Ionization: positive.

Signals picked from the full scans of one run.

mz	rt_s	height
579.559	975	4.6e1
652.672	975	4.1e1
567.565	975	3.5e1
102.092	975	1.4e1
549.510	976	3.4e1
631.592	976	3.2e1
384.345	976	2.4e1
494.473	976	1.4e1
478.414	976	1.2e1
536.517	976	4.5e1
607.594	976	4.4e1
602.552	976	4.1e1
642.583	976	3.4e1
546.505	976	3.3e1
508.480	976	2.6e1
339.341	976	2.2e1
521.484	976	2.0e1
742.591	976	1.3e1
663.662	977	2.6e1
391.287	977	1.9e1
662.644	977	4.4e1
563.518	977	3.7e1
401.283	977	3.2e1
534.486	977	3.1e1
643.574	977	3.0e1
704.689	977	3.0e1
626.645	977	1.7e1
524.506	978	5.4e1
540.535	978	4.9e1
575.525	978	3.3e1
744.720	978	2.2e1
102.129	978	2.0e1
261.130	978	1.2e1
284.285	978	8.1e0
664.663	978	4.1e1
357.263	978	2.4e1
103.957	978	2.2e1
273.169	978	1.9e1
782.570	978	1.9e1
380.334	978	1.8e1
565.543	979	4.6e1
146.984	979	4.5e1
579.549	979	4.4e1
599.514	979	2.0e1
544.475	979	1.4e1
554.559	979	5.2e1
619.579	979	4.3e1
535.490	979	3.5e1
445.314	979	2.6e1
712.673	979	2.0e1
438.375	979	1.4e1
182.192	980	4.5e1
674.645	980	4.0e1
595.589	980	4.0e1
688.644	980	3.7e1
399.309	980	2.6e1
443.322	980	2.1e1
313.232	980	2.5e1
704.704	980	2.1e1
514.520	980	2.0e1
712.645	980	1.8e1
394.350	980	1.6e1
470.457	980	1.6e1
553.536	981	3.5e1
217.104	981	2.6e1
568.576	981	5.5e1
579.559	981	4.6e1
591.558	981	4.3e1
614.533	981	3.6e1
534.495	981	3.2e1
336.318	981	2.9e1
715.179	981	1.4e1
610.616	982	5.1e1
588.536	982	4.4e1
637.623	982	3.5e1
670.609	982	3.1e1
570.583	982	2.6e1
103.960	982	2.5e1
673.635	982	2.3e1
561.515	982	2.3e1
660.622	982	5.1e1
539.516	982	2.9e1
182.962	982	2.2e1
596.597	983	4.8e1
605.565	983	4.7e1
586.515	983	3.1e1
547.490	983	3.0e1
512.520	983	2.5e1
638.643	983	3.6e1
656.600	983	3.0e1
482.443	983	2.9e1
100.509	983	2.8e1
217.113	983	2.1e1
141.000	983	2.0e1
630.576	984	5.2e1
577.540	984	3.9e1
523.489	984	2.5e1
273.166	984	2.3e1
595.576	984	5.2e1
146.983	984	4.6e1
